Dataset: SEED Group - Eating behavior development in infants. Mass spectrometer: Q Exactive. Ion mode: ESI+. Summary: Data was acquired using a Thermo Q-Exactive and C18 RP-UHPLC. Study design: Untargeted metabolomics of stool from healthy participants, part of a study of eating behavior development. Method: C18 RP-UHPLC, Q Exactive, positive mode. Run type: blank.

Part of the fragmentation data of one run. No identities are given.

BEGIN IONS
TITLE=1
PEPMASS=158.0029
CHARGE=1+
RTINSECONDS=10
125.0025 100
106.9919 48
97.0076 41
78.9972 10
128.9507 9
55.9349 8
146.9613 5
135.9453 4
153.9559 3
88.9684 2
125.9610 2
90.9477 2
84.9598 2
158.0029 2
112.1120 2
107.9504 2
111.9683 1
72.9373 1
END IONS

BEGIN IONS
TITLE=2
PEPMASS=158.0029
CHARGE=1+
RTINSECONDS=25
125.0025 100
106.9920 47
97.0076 43
78.9972 9
128.9507 6
55.9349 6
146.9613 4
135.9453 3
153.9560 2
112.1120 2
84.9597 2
125.9610 2
111.9683 2
158.0029 2
88.9685 2
107.9504 1
72.9374 1
90.9477 1
END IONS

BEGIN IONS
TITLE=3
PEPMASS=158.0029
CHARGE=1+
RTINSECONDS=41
125.0025 100
106.9919 45
97.0076 42
78.9972 8
128.9506 7
55.9349 6
146.9613 4
135.9453 3
153.9558 2
112.1120 2
84.9598 2
111.9683 2
88.9684 2
125.9609 2
158.0028 1
112.0757 1
90.9477 1
107.9504 1
END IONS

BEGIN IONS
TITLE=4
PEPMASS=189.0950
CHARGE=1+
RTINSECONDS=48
84.9598 100
175.9553 48
184.9606 27
102.9702 21
161.9581 16
56.9652 12
121.9661 12
170.9632 10
166.9500 10
120.9808 8
163.0288 6
167.9773 5
152.9525 5
172.0972 4
143.9970 4
81.0337 4
88.0758 4
119.0016 3
END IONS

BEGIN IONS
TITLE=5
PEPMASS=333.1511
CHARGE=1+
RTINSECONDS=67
333.1516 100
227.2008 38
135.0027 36
149.0596 8
84.9598 4
319.3827 4
236.9646 4
310.3761 4
320.8878 4
330.8909 3
293.8880 3
294.9306 3
232.9279 3
319.8752 3
299.0077 3
326.3747 2
316.0092 2
150.0638 2
END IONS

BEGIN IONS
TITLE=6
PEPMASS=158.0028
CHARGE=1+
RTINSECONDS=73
125.0024 100
106.9919 46
97.0075 43
78.9971 9
128.9506 6
55.9348 5
146.9612 4
135.9452 3
153.9558 2
84.9598 2
158.0028 2
125.9608 2
111.9683 1
88.9684 1
112.1119 1
112.0756 1
90.9476 1
148.0183 1
END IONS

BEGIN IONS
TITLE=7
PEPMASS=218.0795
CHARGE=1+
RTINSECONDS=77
200.1280 100
84.9598 29
194.9435 28
191.9412 25
218.0808 25
200.9467 15
200.9258 9
180.9312 9
149.0123 8
182.9357 8
200.1647 6
190.0859 6
102.9702 6
199.9961 6
56.9653 6
177.0074 5
162.9203 5
88.9526 4
END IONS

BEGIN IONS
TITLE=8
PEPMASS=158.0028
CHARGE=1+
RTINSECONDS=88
125.0024 100
106.9919 44
97.0075 42
78.9971 9
128.9506 5
55.9348 5
146.9612 4
135.9453 3
84.9597 2
158.0027 2
153.9559 2
112.1119 1
88.9684 1
125.9609 1
112.0756 1
148.0184 1
111.9683 1
90.9476 1
END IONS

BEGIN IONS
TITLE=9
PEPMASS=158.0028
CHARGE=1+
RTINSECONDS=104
125.0024 100
106.9919 45
97.0076 44
78.9971 8
128.9506 5
55.9348 4
146.9612 3
135.9452 2
153.9558 2
158.0027 2
84.9597 2
112.1118 1
148.0184 1
112.0756 1
88.9684 1
125.9610 1
90.9476 1
END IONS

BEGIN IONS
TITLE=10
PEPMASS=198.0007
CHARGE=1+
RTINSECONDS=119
174.9849 100
198.0008 35
125.0025 20
158.0029 9
106.9919 9
156.9743 7
176.0133 5
179.9903 4
97.0076 3
175.9843 2
84.9597 2
170.1176 2
175.9556 1
END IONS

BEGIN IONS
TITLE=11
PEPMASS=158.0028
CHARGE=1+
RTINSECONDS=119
125.0025 100
106.9919 47
97.0076 42
78.9971 10
158.0029 2
148.0184 1
130.0078 1
END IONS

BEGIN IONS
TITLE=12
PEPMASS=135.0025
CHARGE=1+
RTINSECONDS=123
84.9598 100
102.9702 21
56.9652 13
120.9807 10
111.0202 8
97.0076 7
71.0293 6
125.9864 5
92.9494 4
116.0700 3
86.0964 3
102.0148 3
135.0025 3
113.9636 2
125.0025 2
70.0655 2
57.0339 2
97.0229 2
END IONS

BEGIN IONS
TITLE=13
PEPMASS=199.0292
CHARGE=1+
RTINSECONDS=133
125.0025 100
158.0029 48
106.9920 45
176.0134 27
97.0077 18
174.9850 15
74.0966 9
100.0756 4
128.9502 4
170.1173 4
146.9614 4
78.9971 3
70.0654 3
181.0973 3
84.0807 3
176.9812 2
148.0182 2
83.0856 2
END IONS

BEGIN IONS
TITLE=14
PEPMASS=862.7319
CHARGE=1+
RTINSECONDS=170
297.2782 100
311.2937 80
59.0496 24
312.2965 16
117.0907 5
339.3260 4
298.2817 4
73.0648 4
490.7144 3
699.6761 3
95.0859 3
72.9035 3
57.0702 3
72.9086 3
64.0250 2
51.9868 2
55.0774 2
END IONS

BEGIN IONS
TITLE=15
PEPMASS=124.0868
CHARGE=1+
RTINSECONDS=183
124.0869 100
83.0605 3
END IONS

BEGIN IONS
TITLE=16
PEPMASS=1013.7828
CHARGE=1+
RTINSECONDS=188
312.2971 100
313.3001 63
311.2933 59
1013.7881 50
314.3028 26
729.5126 5
59.0497 5
315.3076 5
227.7811 4
410.8546 4
52.0016 3
69.0710 3
END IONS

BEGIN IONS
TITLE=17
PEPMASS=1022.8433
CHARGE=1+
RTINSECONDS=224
311.2941 100
325.3100 95
59.0497 15
312.2938 5
326.3135 4
297.2809 4
813.8335 3
251.0923 3
57.0341 3
78.0656 3
END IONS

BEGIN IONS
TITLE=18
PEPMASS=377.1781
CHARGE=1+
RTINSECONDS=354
377.1785 100
227.2010 32
262.8669 6
170.9868 3
110.1267 3
145.1031 3
103.8627 3
93.9983 3
62.9750 2
END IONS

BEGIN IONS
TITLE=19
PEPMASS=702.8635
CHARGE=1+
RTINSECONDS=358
226.9517 100
158.9642 55
90.9766 52
362.9264 12
294.9383 4
184.0733 3
430.9134 2
227.9548 2
END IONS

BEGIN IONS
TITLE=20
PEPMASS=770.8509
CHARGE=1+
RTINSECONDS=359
226.9517 100
158.9642 57
90.9767 51
362.9266 15
430.9133 5
294.9383 3
227.9554 1
END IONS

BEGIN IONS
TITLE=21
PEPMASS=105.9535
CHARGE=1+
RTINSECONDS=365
64.9276 100
64.0161 21
88.0759 5
79.0545 3
64.9555 3
70.0654 2
79.0409 2
END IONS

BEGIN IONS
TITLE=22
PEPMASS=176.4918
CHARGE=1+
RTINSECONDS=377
84.9598 100
116.9718 54
113.9637 44
153.9590 34
139.9878 32
125.0026 28
141.9589 27
68.9430 26
159.9694 21
102.9702 20
131.9743 19
88.9526 13
106.9919 13
166.0291 13
153.9378 11
118.9675 11
155.9749 10
125.9644 10
END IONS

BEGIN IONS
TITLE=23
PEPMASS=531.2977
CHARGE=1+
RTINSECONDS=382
232.9284 100
250.9387 51
362.8862 19
214.9176 16
380.8963 12
344.8765 5
84.9599 4
204.9341 4
70.0655 4
186.9227 3
124.0893 3
176.9398 3
84.0811 3
316.2955 2
257.7590 2
END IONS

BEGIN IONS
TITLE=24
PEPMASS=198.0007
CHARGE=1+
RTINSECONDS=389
174.9850 100
125.0026 41
198.0009 41
84.9598 23
158.0029 21
106.9920 18
176.0133 12
175.9554 9
156.9748 8
113.9636 7
97.0076 7
102.9704 6
184.9609 5
170.1177 5
183.9414 4
169.9442 4
179.9902 4
115.9642 4
END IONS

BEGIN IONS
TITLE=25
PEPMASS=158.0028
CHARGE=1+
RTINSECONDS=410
125.0025 100
97.0076 44
106.9919 43
128.9507 15
55.9349 13
146.9613 11
111.9683 9
78.9972 8
135.9453 8
112.1120 6
153.9559 6
125.9610 4
129.9789 4
90.9477 3
88.9684 3
84.9598 3
72.9373 3
86.0965 3
END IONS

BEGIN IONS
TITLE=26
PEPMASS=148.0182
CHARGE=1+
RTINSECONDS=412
123.9644 100
88.9526 42
97.0076 22
64.9276 18
84.9598 18
148.0184 15
106.9631 11
130.0079 10
105.9537 10
120.0235 9
130.9663 9
121.9660 8
125.9608 7
107.9504 7
56.9652 6
89.9398 5
102.9702 4
124.9752 4
END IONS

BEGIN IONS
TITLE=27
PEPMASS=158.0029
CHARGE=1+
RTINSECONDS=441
125.0025 100
106.9919 46
97.0076 43
78.9972 9
128.9507 9
55.9349 7
146.9613 5
135.9453 4
153.9559 3
111.9683 2
125.9610 2
88.9684 2
158.0029 2
90.9477 2
112.1120 2
84.9598 1
107.9504 1
72.9373 1
END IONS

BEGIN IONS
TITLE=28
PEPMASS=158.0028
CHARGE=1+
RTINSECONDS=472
125.0025 100
106.9919 44
97.0076 44
78.9972 8
128.9507 7
55.9349 6
146.9613 4
135.9454 4
153.9559 2
125.9610 2
112.1120 2
84.9598 2
88.9684 2
90.9477 2
158.0028 1
111.9683 1
112.0757 1
107.9505 1
END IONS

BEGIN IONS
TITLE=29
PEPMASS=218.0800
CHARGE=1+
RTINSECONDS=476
200.1281 100
84.9598 32
194.9436 30
218.0809 25
191.9414 23
200.9468 15
200.9258 9
180.9311 9
200.1646 7
182.9360 6
102.9703 6
149.0124 6
190.0857 6
192.9399 5
162.9208 4
177.0072 4
56.9653 4
72.0812 4
END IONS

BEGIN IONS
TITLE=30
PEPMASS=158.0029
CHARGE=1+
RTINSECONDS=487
125.0025 100
106.9920 44
97.0076 44
78.9972 9
128.9507 6
55.9349 5
146.9613 4
135.9454 3
153.9559 2
84.9598 2
158.0028 2
125.9611 2
88.9685 2
112.1119 1
90.9477 1
72.9374 1
111.9683 1
112.0757 1
END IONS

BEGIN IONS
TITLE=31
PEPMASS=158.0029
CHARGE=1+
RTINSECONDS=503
125.0025 100
106.9919 44
97.0076 42
78.9972 8
128.9507 6
55.9349 5
146.9613 4
135.9453 3
153.9559 2
84.9598 2
158.0029 2
125.9609 2
112.1120 1
112.0756 1
148.0184 1
88.9685 1
90.9476 1
111.9684 1
END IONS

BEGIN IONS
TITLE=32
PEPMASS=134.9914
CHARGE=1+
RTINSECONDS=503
84.9598 100
102.9703 21
56.9653 16
120.9809 10
111.0203 9
97.0077 7
97.0229 5
102.0149 4
113.9636 4
92.9497 3
120.0255 3
125.9862 3
133.0170 3
128.0192 3
125.0025 2
115.0067 2
57.0340 2
90.0152 2
END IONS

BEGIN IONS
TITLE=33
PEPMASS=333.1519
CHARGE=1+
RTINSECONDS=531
333.1514 100
135.0028 39
227.2010 32
302.8970 10
293.8894 6
84.9596 5
149.0597 4
320.8887 4
311.9015 3
317.3682 3
309.8981 3
306.7764 3
329.8914 3
185.1877 3
260.2179 2
326.3750 2
117.9755 2
103.8916 2
END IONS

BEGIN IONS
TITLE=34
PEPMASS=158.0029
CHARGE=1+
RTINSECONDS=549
125.0025 100
106.9919 44
97.0076 43
78.9972 9
128.9507 5
55.9349 5
146.9613 3
135.9454 2
84.9598 2
158.0027 2
153.9560 2
112.1120 1
112.0757 1
88.9684 1
148.0184 1
125.9610 1
END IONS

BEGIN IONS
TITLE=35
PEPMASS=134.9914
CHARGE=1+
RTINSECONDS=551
84.9598 100
102.9702 21
56.9652 17
120.9808 10
111.0203 10
97.0228 7
97.0077 7
102.0151 4
125.9862 4
128.0193 4
92.9496 4
120.0256 3
133.0171 3
113.9636 3
125.0025 3
90.0150 2
106.0280 2
88.0176 2
END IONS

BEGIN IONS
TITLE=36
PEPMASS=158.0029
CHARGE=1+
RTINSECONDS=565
125.0025 100
106.9920 44
97.0076 42
78.9972 8
128.9507 5
55.9349 4
146.9613 3
135.9454 2
84.9598 2
158.0027 2
153.9559 2
112.1121 1
125.9611 1
112.0757 1
148.0185 1
88.9685 1
END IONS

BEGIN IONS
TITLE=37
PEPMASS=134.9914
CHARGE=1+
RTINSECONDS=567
84.9598 100
102.9703 24
56.9653 17
120.9808 11
111.0203 11
97.0076 7
97.0227 6
92.9497 4
125.9864 4
102.0148 4
128.0193 4
113.9636 3
125.0023 3
133.0168 2
120.0255 2
88.0176 2
57.0339 2
115.0069 2
END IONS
